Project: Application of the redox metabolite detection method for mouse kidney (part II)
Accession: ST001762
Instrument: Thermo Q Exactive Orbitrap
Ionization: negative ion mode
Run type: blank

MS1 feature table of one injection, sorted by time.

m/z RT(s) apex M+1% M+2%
340.862 1241 2.4e4 - -
86.025 1242 3.9e4 - -
111.045 1242 3.7e4 - -
199.098 1242 3.3e4 - -
276.927 1242 3.1e4 - -
221.182 1242 3.1e4 - -
254.931 1242 2.5e4 - -
232.950 1242 2.4e4 - -
141.056 1244 3.0e4 - -
320.865 1244 2.9e4 - -
178.096 1245 2.6e4 - -
178.903 1247 3.7e4 - -
96.988 1247 3.3e4 - -
255.901 1247 2.7e4 - -
74.025 1247 2.7e4 - -
153.092 1247 2.4e4 - -
208.954 1248 2.8e4 - -
116.035 1248 2.8e4 - -
369.856 1248 2.5e4 - -
392.835 1250 4.2e4 - -
408.900 1250 2.4e4 - -
393.844 1253 2.5e4 - -
83.025 1254 4.0e4 - -
220.887 1254 2.7e4 - -
